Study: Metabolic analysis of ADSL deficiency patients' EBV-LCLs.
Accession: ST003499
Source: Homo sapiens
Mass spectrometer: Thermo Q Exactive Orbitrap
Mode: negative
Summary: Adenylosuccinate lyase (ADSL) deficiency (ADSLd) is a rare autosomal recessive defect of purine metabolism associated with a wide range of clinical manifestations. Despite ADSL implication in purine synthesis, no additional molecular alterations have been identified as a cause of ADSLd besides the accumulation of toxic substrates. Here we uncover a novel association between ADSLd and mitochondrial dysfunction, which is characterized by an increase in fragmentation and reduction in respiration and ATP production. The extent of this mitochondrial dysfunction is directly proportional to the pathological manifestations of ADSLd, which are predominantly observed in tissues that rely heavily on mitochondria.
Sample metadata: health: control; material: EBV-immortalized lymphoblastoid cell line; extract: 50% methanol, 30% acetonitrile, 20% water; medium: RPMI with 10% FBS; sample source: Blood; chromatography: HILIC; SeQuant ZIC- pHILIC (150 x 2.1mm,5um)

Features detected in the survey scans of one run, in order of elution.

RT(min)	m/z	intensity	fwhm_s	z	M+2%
6.87	198.954	1.5e5	33	-	-
6.87	406.903	1.5e5	20	-	-
6.87	134.943	9.3e4	31	-	-
6.87	207.072	7.4e4	20	-	-
6.89	87.009	3.7e5	53	-	-
6.89	132.946	2.2e5	24	-	-
6.89	128.892	1.8e5	29	-	-
6.89	96.960	1.7e5	6	-	-
6.89	96.964	1.1e5	13	-	-
6.89	276.932	9.3e4	30	-	-
6.89	219.164	6.4e4	18	-	-
6.89	306.077	5.9e4	13	-	-
6.92	97.973	3.6e5	29	-	-
6.92	70.946	1.8e5	10	-	-
6.92	332.916	1.6e5	33	-	-
6.92	304.016	1.6e5	57	-	-
6.92	154.881	1.3e5	52	-	-
6.92	258.921	8.2e4	31	-	-
6.94	96.922	6.6e5	23	-	-
6.94	112.986	4.9e5	16	-	-
6.94	132.886	8.2e4	29	-	-
6.96	248.054	6.2e5	50	-	-
6.96	150.887	3.8e5	50	-	-
6.96	130.889	2.2e5	30	-	-
6.96	96.960	2.0e5	10	-	-
6.98	96.983	6.4e4	18	-	-
7.00	98.974	2.5e5	24	-	-
7.00	98.970	9.3e4	23	-	-
7.00	148.864	5.9e4	21	-	-
7.06	144.970	9.6e4	16	-	-
7.06	366.977	9.1e4	25	-	-
7.08	72.943	2.9e5	24	-	-
7.08	89.970	1.1e5	23	-	-
7.08	126.904	6.6e4	21	-	-
7.10	80.975	1.3e5	42	-	-
7.10	74.940	7.2e4	14	-	-
7.13	117.019	7.0e5	15	1	-
7.13	200.932	7.8e4	24	-	-
7.13	271.147	7.1e4	21	-	-
7.13	128.901	6.0e4	21	-	-
